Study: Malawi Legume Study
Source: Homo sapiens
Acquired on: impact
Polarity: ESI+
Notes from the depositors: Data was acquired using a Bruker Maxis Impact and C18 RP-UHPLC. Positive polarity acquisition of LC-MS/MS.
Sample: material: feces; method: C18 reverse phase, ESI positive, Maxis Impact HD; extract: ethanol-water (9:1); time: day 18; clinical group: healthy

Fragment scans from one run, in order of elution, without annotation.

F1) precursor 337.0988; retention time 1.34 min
105.040 612
182.085 967
192.889 644
240.894 676
241.132 548
252.970 548
272.098 709
275.048 774
285.084 741
331.221 999
335.146 934

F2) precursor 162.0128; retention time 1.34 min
84.963 69
107.051 93
109.069 83
114.003 90
128.051 55
139.991 69
143.081 62
144.061 76
144.083 999
145.086 121
147.118 65

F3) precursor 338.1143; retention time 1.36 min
135.079 552
155.082 578
174.028 447
176.111 763
183.000 526
197.137 447
209.019 763
268.050 578
274.997 473
304.901 789
305.030 631
313.202 447
319.181 789
331.221 473
334.923 447
336.230 999

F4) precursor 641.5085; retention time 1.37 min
174.939 157
199.076 152
224.985 127
265.943 193
267.989 162
268.927 152
290.027 127
292.889 127
331.959 162
343.196 147
351.970 132
382.369 157
467.994 117
497.988 162
518.013 162
522.844 117
530.870 152
561.280 162
571.029 183
581.980 228
602.020 999
617.964 167

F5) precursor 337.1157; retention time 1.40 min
120.086 620
136.062 340
164.070 360
180.986 340
194.099 380
207.128 400
219.042 759
234.901 400
241.961 479
243.119 440
245.029 420
256.091 320
267.033 440
280.005 420
283.092 479
294.122 340
296.908 340
308.903 340
320.192 420
325.065 540
331.208 440
335.098 999

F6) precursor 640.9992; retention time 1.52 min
121.996 142
214.888 155
243.926 189
245.942 277
248.900 149
293.827 149
309.942 149
311.949 182
313.389 230
325.996 155
382.169 223
406.439 162
412.957 250
455.998 169
458.932 304
501.985 169
582.011 472
597.977 169
601.992 175
602.039 999
606.822 216
641.000 925

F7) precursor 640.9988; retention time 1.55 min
127.082 78
219.920 95
234.011 102
247.932 105
274.916 81
287.946 78
317.811 88
332.052 85
334.948 88
388.340 71
474.010 95
520.759 91
539.495 78
539.956 71
562.636 88
581.998 129
582.070 91
602.024 521
603.018 108
617.968 85
631.006 81
641.000 999

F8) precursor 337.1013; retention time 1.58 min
105.036 618
195.095 404
197.033 381
206.123 404
217.023 476
219.073 785
266.072 714
278.920 476
286.891 737
295.197 571
300.942 999
308.916 404
331.193 452

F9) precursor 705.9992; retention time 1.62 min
177.078 42
363.894 51
373.087 43
391.977 43
394.026 64
499.440 45
547.409 45
562.025 68
576.895 47
582.012 104
589.979 43
602.016 140
617.979 76
622.036 42
623.034 62
630.811 43
643.868 49
644.006 999
644.833 47
645.021 230
700.821 42
704.008 51

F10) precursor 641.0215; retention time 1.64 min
169.135 117
191.961 140
197.203 112
287.952 151
311.955 179
329.956 128
330.137 117
334.955 123
336.952 117
348.950 145
436.535 134
501.278 206
510.410 117
519.995 223
522.013 151
565.572 134
578.953 190
594.999 140
597.211 123
597.976 128
601.945 212
602.029 999

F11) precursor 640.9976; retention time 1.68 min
169.985 231
247.940 426
301.087 213
301.246 324
382.716 213
423.914 250
428.952 222
430.817 240
435.983 250
462.408 407
468.824 213
477.971 240
486.372 278
499.162 240
522.055 240
538.012 324
548.391 278
593.500 231
602.026 999
602.066 296
603.027 324
622.020 259

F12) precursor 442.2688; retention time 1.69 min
115.091 95
157.134 106
165.059 73
166.935 79
169.046 65
169.102 125
183.092 90
185.125 87
187.112 999
203.062 81
216.140 84
217.133 128
243.089 65
258.145 475
259.153 71
330.194 111
339.219 98
339.982 73
362.908 98
394.007 79
432.464 106
442.267 271
